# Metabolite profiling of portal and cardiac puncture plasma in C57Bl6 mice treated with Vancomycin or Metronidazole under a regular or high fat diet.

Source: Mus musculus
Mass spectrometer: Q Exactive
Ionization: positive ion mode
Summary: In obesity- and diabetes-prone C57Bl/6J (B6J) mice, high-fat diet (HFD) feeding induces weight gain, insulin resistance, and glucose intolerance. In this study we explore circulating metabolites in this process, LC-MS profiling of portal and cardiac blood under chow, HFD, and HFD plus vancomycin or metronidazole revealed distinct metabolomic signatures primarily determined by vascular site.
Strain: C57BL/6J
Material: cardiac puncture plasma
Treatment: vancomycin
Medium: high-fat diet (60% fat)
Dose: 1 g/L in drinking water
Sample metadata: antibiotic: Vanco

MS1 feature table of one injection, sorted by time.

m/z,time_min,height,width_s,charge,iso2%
147.116,1.68,3.2e5,3,-,-
634.375,1.68,3.0e5,4,1,-
263.126,1.68,2.6e5,6,-,-
383.364,1.68,2.5e5,2,-,-
149.132,1.68,2.4e5,4,-,-
459.292,1.69,1.1e6,3,-,-
243.209,1.69,4.3e5,2,-,-
175.147,1.69,3.3e5,3,-,-
285.092,1.69,3.0e5,4,-,-
92.336,1.69,2.3e5,3,-,-
219.209,1.69,2.2e5,3,-,-
257.224,1.69,2.1e5,3,-,-
203.178,1.69,1.7e5,3,-,-
476.319,1.69,1.3e6,4,1,-
502.241,1.69,9.5e5,4,1,-
161.132,1.69,5.1e5,3,-,-
86.096,1.69,2.7e5,2,-,-
545.365,1.69,2.6e5,4,-,-
446.250,1.69,1.7e5,4,-,-
553.332,1.69,2.2e6,3,1,8
467.259,1.69,1.8e6,3,1,-
576.407,1.69,1.6e6,4,1,8
562.391,1.69,1.0e6,5,1,-
441.282,1.69,2.8e5,5,-,-
513.339,1.70,1.9e6,4,1,8
391.282,1.70,1.2e6,3,1,-
432.265,1.70,4.3e5,2,-,-
606.344,1.70,2.0e5,4,-,-
355.261,1.70,1.9e5,3,-,-
373.271,1.70,6.4e5,3,1,-
539.316,1.70,3.9e5,4,1,-
313.319,1.71,7.1e5,5,1,-
634.447,1.71,5.8e5,4,1,-
620.359,1.71,3.8e5,4,1,-
453.243,1.71,3.4e5,3,1,-
418.276,1.71,2.5e5,6,-,-
409.328,1.71,1.8e5,2,-,-
517.334,1.71,1.0e6,4,-,-
413.250,1.71,8.8e5,3,1,-
646.535,1.71,8.4e5,3,1,13
334.220,1.71,6.9e5,5,-,-
413.214,1.71,3.3e5,9,-,-
362.251,1.71,3.0e5,6,-,-
611.498,1.71,2.6e5,2,-,-
325.250,1.71,2.5e5,2,-,-
271.203,1.71,2.2e5,3,-,-
353.245,1.72,2.8e6,3,1,-
474.303,1.72,9.7e5,5,1,-
458.271,1.72,7.4e5,3,-,-
317.193,1.72,6.9e5,5,-,-
180.101,1.72,2.3e5,5,-,-
203.090,1.72,2.2e5,5,-,-
440.231,1.72,2.1e5,4,-,-
449.327,1.72,1.8e5,3,-,-
399.235,1.72,1.4e6,3,1,-
488.319,1.72,1.2e6,5,-,-
499.323,1.72,6.9e5,3,1,-
449.146,1.72,5.1e5,3,1,-
394.223,1.72,2.8e5,3,-,-
404.261,1.72,2.0e5,7,-,-
157.049,1.72,1.9e5,2,-,-
327.250,1.72,1.8e5,3,-,-
331.245,1.73,4.1e5,4,-,-
345.224,1.73,3.8e5,4,-,-
511.285,1.73,1.2e6,3,1,-
606.417,1.73,1.0e6,4,1,-
385.219,1.73,9.8e5,3,1,-
439.227,1.73,8.7e5,4,-,-
277.126,1.73,8.3e5,5,1,-
465.243,1.73,7.5e5,4,1,-
431.297,1.73,6.9e5,5,-,-
650.639,1.73,6.4e5,3,1,-
425.212,1.73,6.2e5,3,-,-
522.235,1.73,5.6e5,3,1,24
448.323,1.73,5.5e5,4,-,-
671.266,1.73,5.1e5,4,1,-
388.157,1.73,4.7e5,5,-,-
630.613,1.73,4.3e5,3,1,-
306.189,1.73,4.0e5,4,-,-
451.227,1.73,3.3e5,3,-,-
399.271,1.73,3.0e5,4,-,-
219.194,1.73,2.6e5,4,-,-
348.235,1.73,2.5e5,5,-,-
546.361,1.73,2.3e5,5,-,-
478.202,1.73,2.2e5,3,-,-
335.234,1.73,2.1e5,2,-,-
687.295,1.73,1.9e5,2,-,-
471.292,1.73,2.1e6,4,1,-
285.288,1.73,1.7e6,5,1,-
648.624,1.73,1.3e6,3,1,-
518.332,1.73,3.6e5,5,1,-
636.624,1.73,3.3e5,3,1,-
265.178,1.73,1.8e5,8,-,-
611.371,1.73,1.7e5,2,-,-
430.239,1.74,4.2e5,3,-,-
284.293,1.74,2.8e5,3,-,-
320.204,1.74,2.1e5,6,-,-
371.204,1.74,4.6e5,4,-,-
238.179,1.74,2.0e5,4,-,-
294.153,1.74,1.8e5,4,-,-
256.189,1.75,9.9e5,4,-,-
299.219,1.75,7.2e5,4,-,-
385.255,1.75,6.3e5,3,-,-
313.235,1.75,4.5e5,5,-,-
437.211,1.75,4.3e5,4,-,-
392.225,1.75,1.9e6,3,1,-
497.269,1.75,1.7e6,4,1,-
622.608,1.75,1.5e6,3,1,-
420.293,1.75,8.7e5,3,1,-
620.592,1.75,6.1e5,3,1,-
403.266,1.75,6.1e5,4,-,-
411.196,1.75,5.2e5,3,-,-
211.108,1.75,4.5e5,3,-,-
329.147,1.75,4.5e5,5,1,-
604.598,1.75,4.2e5,3,1,-
411.233,1.75,2.6e5,5,-,-
217.142,1.75,2.5e5,4,-,-
388.266,1.75,2.3e5,4,-,-
646.607,1.75,2.3e5,3,-,-
602.582,1.75,2.1e5,3,-,-
655.271,1.75,1.9e5,5,-,-
375.199,1.76,1.1e6,3,1,-
317.230,1.76,9.7e5,4,1,-
156.137,1.76,7.8e5,3,-,-
389.250,1.76,7.1e5,2,-,-
578.385,1.76,4.8e5,3,-,-
274.199,1.76,4.0e5,9,-,-
279.111,1.76,4.0e5,4,-,-
401.338,1.76,3.8e5,3,-,-
657.250,1.76,3.1e5,4,-,-
423.196,1.76,3.0e5,4,-,-
265.102,1.76,3.0e5,4,-,-
369.179,1.76,2.6e5,2,-,-
608.593,1.76,2.1e5,3,-,-
560.229,1.76,2.0e5,4,-,-
390.245,1.76,1.7e5,4,-,-
483.253,1.76,1.4e6,3,-,-
360.235,1.76,1.3e6,5,-,-
371.240,1.76,1.0e6,3,1,-
389.286,1.76,7.8e5,3,1,-
594.578,1.76,4.4e5,2,1,-
325.197,1.76,4.3e5,3,-,-
462.274,1.76,4.0e5,2,-,-
315.131,1.76,3.4e5,2,-,-
302.230,1.76,3.4e5,6,-,-
253.178,1.76,3.3e5,4,-,-
269.209,1.76,3.1e5,4,-,-
425.249,1.76,2.8e5,5,-,-
397.218,1.76,2.3e5,5,-,-
397.181,1.76,2.1e5,3,-,-
157.121,1.76,2.0e5,6,-,-
357.188,1.76,1.8e5,2,-,-
432.189,1.77,1.6e6,2,1,-
378.209,1.77,1.1e6,2,1,-
406.277,1.77,1.0e6,3,1,-
346.220,1.77,7.6e5,3,-,-
361.183,1.77,6.6e5,3,-,-
332.204,1.77,5.8e5,4,-,-
375.235,1.77,4.6e5,7,-,-
257.056,1.77,4.6e5,3,-,-
139.111,1.77,3.9e5,4,-,-
631.235,1.77,3.8e5,3,-,-
174.148,1.77,3.4e5,3,-,-
260.184,1.77,2.9e5,2,-,-
255.194,1.77,2.5e5,6,-,-
242.173,1.77,2.4e5,3,-,-
210.111,1.77,1.9e5,3,-,-
152.106,1.77,1.8e5,2,-,-
431.203,1.77,1.8e5,6,-,-
374.251,1.77,1.7e5,4,-,-
447.256,1.77,1.8e6,3,1,-
469.238,1.77,1.3e6,3,1,-
417.282,1.77,1.1e6,5,1,-
357.261,1.77,1.1e6,3,1,-
371.276,1.77,7.2e5,3,-,-
274.082,1.77,7.1e5,3,-,-
357.224,1.77,6.6e5,3,-,-
392.261,1.77,6.5e5,3,-,-
273.204,1.77,5.8e5,3,-,-
246.168,1.77,5.0e5,6,-,-
203.127,1.77,4.5e5,2,-,-
327.214,1.77,4.4e5,4,-,-
508.205,1.77,3.4e5,3,-,-
295.188,1.77,3.2e5,4,-,-
409.180,1.77,3.0e5,3,-,-
306.225,1.77,3.0e5,3,-,-
666.634,1.77,2.7e5,3,1,-
195.137,1.77,2.6e5,4,-,-
347.167,1.77,2.4e5,3,-,-
311.219,1.77,2.1e5,5,-,-
268.152,1.77,1.7e5,4,-,-
241.178,1.78,2.1e6,4,1,-
350.214,1.78,7.6e5,3,-,-
258.169,1.78,4.0e5,2,-,-
318.188,1.78,3.8e5,4,-,-
210.148,1.78,2.9e5,2,-,-
129.090,1.78,2.7e5,4,-,-
333.188,1.78,2.5e5,4,-,-
272.184,1.78,2.4e5,9,-,-
309.203,1.78,2.2e5,3,-,-
288.215,1.78,1.8e5,3,-,-
415.229,1.78,2.0e6,5,1,-
387.199,1.78,1.3e6,3,1,-
390.209,1.78,1.2e6,3,1,-
375.271,1.78,7.8e5,3,-,-
641.255,1.78,7.0e5,4,1,-
109.101,1.78,5.0e5,8,-,-
311.181,1.78,4.9e5,4,-,-
364.230,1.78,4.4e5,5,-,-
476.282,1.78,4.0e5,3,-,-
115.075,1.78,3.3e5,5,-,-
423.211,1.78,2.8e5,2,-,-
566.546,1.78,2.5e5,2,-,-
341.193,1.78,2.3e5,3,-,-
178.085,1.78,2.1e5,3,-,-
123.116,1.78,1.9e5,9,-,-
320.240,1.78,9.1e5,3,-,-
276.215,1.78,8.8e5,5,-,-
228.158,1.78,5.7e5,4,-,-
378.246,1.78,4.9e5,2,-,-
402.218,1.78,4.3e5,4,-,-
341.229,1.78,3.6e5,6,-,-
364.194,1.78,3.5e5,3,-,-
456.225,1.78,2.5e5,3,-,-
640.618,1.78,2.3e5,2,-,-
406.313,1.79,8.9e5,3,1,-
207.137,1.79,2.9e5,7,-,-
473.271,1.79,2.4e5,3,-,-
293.172,1.79,2.2e5,4,-,-
350.178,1.79,1.7e5,2,-,-
239.162,1.79,1.8e6,4,1,-
419.225,1.79,6.5e5,3,1,-
376.193,1.79,5.0e5,3,-,-
313.139,1.79,3.3e5,2,-,-
221.116,1.79,3.2e5,3,-,-
251.126,1.79,3.2e5,4,-,-
181.121,1.79,2.8e5,6,-,-
336.199,1.79,2.2e5,2,-,-
524.500,1.79,2.1e5,2,-,-
303.287,1.79,1.9e5,3,-,-
436.251,1.80,2.5e6,4,1,-
401.214,1.80,2.2e6,4,-,-
538.516,1.80,1.4e6,3,1,-
455.222,1.80,7.7e5,3,-,-
120.088,1.80,6.2e5,2,-,-
221.152,1.80,5.5e5,5,-,-
97.101,1.80,5.2e5,3,-,-
254.137,1.80,4.6e5,3,-,-
143.106,1.80,3.5e5,4,-,-
279.193,1.80,2.8e5,4,-,-
270.130,1.80,2.6e5,4,-,-
399.247,1.80,2.5e6,3,1,-
441.206,1.80,6.4e5,3,-,-
107.085,1.80,5.6e5,4,-,-
520.505,1.80,5.4e5,3,1,-
304.173,1.80,4.1e5,4,-,-
405.209,1.80,3.1e5,3,-,-
307.188,1.80,2.3e5,5,-,-
289.271,1.80,2.0e5,4,-,-
639.957,1.80,2.0e5,2,-,-
240.121,1.80,1.9e5,3,-,-
491.281,1.80,1.8e5,2,-,-
131.533,1.81,1.6e6,6,-,-
223.131,1.81,1.1e6,7,-,-
453.164,1.81,6.5e5,3,1,-
329.193,1.81,6.1e5,5,-,-
237.110,1.81,5.0e5,4,-,-
146.059,1.81,4.6e5,4,-,-
540.532,1.81,4.6e5,3,-,-
83.085,1.81,3.2e5,2,-,-
370.105,1.81,3.0e5,3,-,-
359.240,1.81,2.9e5,4,-,-
357.141,1.81,2.7e5,2,-,-
389.167,1.81,2.6e5,2,-,-
711.365,1.81,2.3e5,2,-,-
355.145,1.81,2.1e5,2,-,-
437.190,1.81,2.2e6,3,1,-
269.126,1.81,1.4e6,5,-,-
283.150,1.81,7.7e5,3,-,-
260.184,1.81,5.6e5,4,-,-
375.152,1.81,4.4e5,3,-,-
287.147,1.81,4.1e5,4,-,-
322.183,1.81,3.2e5,3,-,-
99.512,1.81,3.0e5,4,-,-
218.116,1.81,3.0e5,4,-,-
144.981,1.81,2.8e5,5,-,-
381.214,1.81,2.8e5,5,-,-
168.122,1.81,2.4e5,2,-,-
83.616,1.81,2.2e5,2,-,-
159.988,1.81,2.1e5,4,-,-
279.120,1.81,1.9e5,3,-,-
245.173,1.82,1.3e6,4,1,-
111.020,1.82,1.2e6,6,-,-
397.198,1.82,1.1e6,3,1,-
157.085,1.82,1.0e6,3,-,-
295.115,1.82,9.9e5,3,-,-
369.222,1.82,5.3e5,3,-,-
427.191,1.82,4.1e5,3,-,-
508.308,1.82,3.5e5,4,-,-
103.800,1.82,2.9e5,2,-,-
612.248,1.82,2.6e5,4,-,-
114.091,1.82,2.5e5,6,-,-
272.220,1.82,2.5e5,2,-,-
286.095,1.82,2.3e5,2,-,-
256.153,1.82,6.6e5,7,-,-
175.095,1.82,3.2e5,3,-,-
448.250,1.82,2.2e5,6,-,-
218.137,1.82,7.3e5,10,-,-
286.163,1.82,7.0e5,4,-,-
112.017,1.82,5.4e5,5,-,-
146.979,1.82,2.4e5,2,-,-
233.130,1.82,2.4e5,2,-,-
108.057,1.82,2.0e5,2,-,-
461.270,1.83,2.5e6,4,1,-
422.235,1.83,1.4e6,5,1,-
278.194,1.83,1.1e6,3,-,-
285.092,1.83,1.0e6,3,-,-
151.074,1.83,7.4e5,1,-,-
132.530,1.83,7.0e5,4,-,-
227.163,1.83,6.4e5,5,-,-
209.176,1.83,4.6e5,3,-,-
133.064,1.83,3.6e5,5,-,-
173.132,1.83,2.8e5,3,-,-
299.137,1.83,2.6e5,3,-,-
262.199,1.83,2.5e5,3,-,-
413.175,1.83,2.2e5,4,-,-
302.194,1.83,2.2e5,9,-,-
404.216,1.83,2.1e6,3,1,-
198.184,1.83,1.0e6,5,1,-
211.132,1.83,1.0e6,11,-,-
373.183,1.83,8.9e5,4,-,-
209.152,1.83,8.1e5,4,-,-
288.179,1.83,6.7e5,6,-,-
225.147,1.83,6.7e5,6,1,-
191.142,1.83,3.8e5,3,-,-
445.240,1.83,3.7e5,6,-,-
231.147,1.83,3.0e5,3,-,-
232.026,1.83,2.7e5,1,-,-
90.014,1.83,2.6e5,2,-,-
91.705,1.83,1.9e5,2,-,-
264.179,1.84,2.4e6,3,1,-
378.282,1.84,2.3e6,4,1,-
134.070,1.84,1.7e6,3,-,-
313.198,1.84,1.4e6,7,1,65
208.168,1.84,8.4e5,3,-,-
408.220,1.84,8.0e5,3,1,-
270.138,1.84,5.0e5,3,-,-
211.168,1.84,3.4e5,2,-,-
83.060,1.84,2.2e5,2,-,-
394.223,1.84,1.9e5,2,-,-
246.132,1.84,1.9e5,4,-,-
564.370,1.84,1.8e5,2,-,-
611.244,1.84,6.2e5,6,-,-
331.209,1.84,5.8e5,3,-,-
78.802,1.84,4.0e5,3,-,-
529.334,1.84,3.8e5,3,-,-
270.168,1.84,3.6e5,5,-,-
556.526,1.84,3.6e5,3,-,-
273.182,1.84,3.0e5,2,-,-
193.158,1.84,2.3e5,2,-,-
202.143,1.84,2.0e5,2,-,-
153.090,1.85,1.0e6,5,-,-
273.155,1.85,2.7e5,2,-,-
212.148,1.85,1.9e5,8,-,-
231.157,1.85,1.6e6,3,-,-
214.151,1.85,5.5e5,5,-,-
193.121,1.85,4.3e5,5,-,-
143.069,1.85,2.6e5,4,-,-
285.121,1.85,2.4e5,3,-,-
295.149,1.86,1.2e6,3,-,-
248.184,1.86,4.7e5,4,-,-
361.219,1.86,4.0e5,4,-,-
157.121,1.86,3.7e5,5,-,-
237.183,1.86,2.9e5,3,-,-
480.277,1.86,2.6e5,2,-,-
431.313,1.86,2.6e5,2,-,-
263.126,1.86,2.2e5,4,-,-
542.246,1.86,2.2e5,1,-,-
277.141,1.86,2.2e5,2,-,-
665.240,1.86,2.1e5,3,-,-
430.249,1.86,1.9e5,2,-,-
73.264,1.86,1.9e5,2,-,-
383.202,1.86,1.8e5,2,-,-
416.234,1.86,1.8e5,2,-,-
341.191,1.86,1.5e6,3,1,-
188.127,1.86,1.4e6,3,1,-
478.194,1.86,1.3e6,4,1,-
179.106,1.86,6.6e5,3,-,-
364.266,1.86,5.6e5,3,-,-
394.204,1.86,5.6e5,3,-,-
111.043,1.86,3.4e5,6,-,-
392.370,1.86,3.1e5,3,-,-
176.070,1.86,2.8e5,3,-,-
371.180,1.86,2.6e5,3,-,-
242.137,1.87,1.3e6,5,1,-
197.116,1.87,1.0e6,3,1,-
192.137,1.87,7.9e5,3,-,-
255.119,1.87,6.8e5,3,-,-
250.163,1.87,5.5e5,2,-,-
359.167,1.87,4.8e5,3,-,-
